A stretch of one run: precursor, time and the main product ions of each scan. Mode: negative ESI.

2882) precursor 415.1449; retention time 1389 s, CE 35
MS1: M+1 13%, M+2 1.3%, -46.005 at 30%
Product m/z:
369.2101
rel. int.:
1.00

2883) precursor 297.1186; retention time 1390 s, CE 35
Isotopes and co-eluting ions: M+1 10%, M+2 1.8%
Product m/z:
251.1176,252.1817
rel. int.:
0.16,1.00

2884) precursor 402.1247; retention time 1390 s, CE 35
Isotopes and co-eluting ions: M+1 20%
Product m/z:
186.0502,194.1584,219.0211,245.2141,267.9017,284.1097,304.3066,306.1231,318.3431,328.3015,356.1278,357.9714,366.0872,384.1844
rel. int.:
0.08,0.12,0.07,0.12,0.18,0.17,0.25,0.16,0.10,0.24,0.46,1.00,0.10,0.85

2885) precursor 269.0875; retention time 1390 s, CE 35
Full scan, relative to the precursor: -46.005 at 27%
Product m/z:
223.0444,225.1254
rel. int.:
1.00,0.09

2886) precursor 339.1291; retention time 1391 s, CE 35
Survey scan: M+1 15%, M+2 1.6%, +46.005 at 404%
Product m/z:
161.0194,207.0769,208.1239,294.1858
rel. int.:
0.09,1.00,0.59,0.04

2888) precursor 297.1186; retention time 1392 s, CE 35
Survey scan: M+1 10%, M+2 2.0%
Product m/z:
251.1183,252.2173
rel. int.:
0.15,1.00

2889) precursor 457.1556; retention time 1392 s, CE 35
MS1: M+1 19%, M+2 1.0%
Product m/z:
211.1839,224.9927,251.9519,291.9475,329.3590,335.2334,343.2678,387.0044,412.0405,413.1867,414.3442,428.4903,439.4883,440.2464
rel. int.:
0.17,0.25,0.13,0.25,0.19,0.33,0.23,0.21,0.20,0.18,0.31,0.18,0.36,1.00

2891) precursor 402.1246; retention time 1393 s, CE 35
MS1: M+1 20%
Product m/z:
143.9612,210.1429,221.8362,276.1083,289.9381,309.9192,315.6862,318.0427,341.8128,356.1286,358.0958,366.0946,384.1621,402.1208
rel. int.:
0.35,0.30,0.18,0.12,0.18,0.52,0.13,0.51,0.17,1.00,0.44,0.46,0.74,0.30

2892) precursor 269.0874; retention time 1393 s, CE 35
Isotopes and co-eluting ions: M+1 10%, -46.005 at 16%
Product m/z:
223.0785,225.0086
rel. int.:
1.00,0.10

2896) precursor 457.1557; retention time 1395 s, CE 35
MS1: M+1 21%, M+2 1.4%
Product m/z:
190.9958,249.2703,287.8886,289.1989,329.2279,335.1653,336.3199,340.0667,342.3753,344.2699,412.3707,414.1301,422.2118,440.1809
rel. int.:
0.12,0.13,0.12,0.13,0.42,0.31,0.12,0.14,0.34,0.44,0.22,0.97,0.17,1.00

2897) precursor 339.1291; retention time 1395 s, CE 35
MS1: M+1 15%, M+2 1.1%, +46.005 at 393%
Product m/z:
161.0099,207.0540,208.1215
rel. int.:
0.08,1.00,0.51

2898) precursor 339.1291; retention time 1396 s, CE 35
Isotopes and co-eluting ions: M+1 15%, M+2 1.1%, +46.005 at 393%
Product m/z:
100.9668,112.9855,118.9732,130.8787,142.9760,160.9868,162.1081,178.9907,207.1855,208.1424,209.1366,295.1057,297.1519,323.2105
rel. int.:
0.08,0.14,0.16,0.12,0.15,0.15,0.05,0.87,0.86,1.00,0.49,0.49,0.05,0.13

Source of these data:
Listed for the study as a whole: Petroselinum crispum, blank sample
Mass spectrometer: LTQ-FT (Thermo Fisher Scientific)
Sample: cultivar: Paramount; treatment: cultivation shelf grown, 34S labeled; organism: Petroselinum crispum; tissue: shoot
Dataset: LC-MS analysis of parsley
Accession: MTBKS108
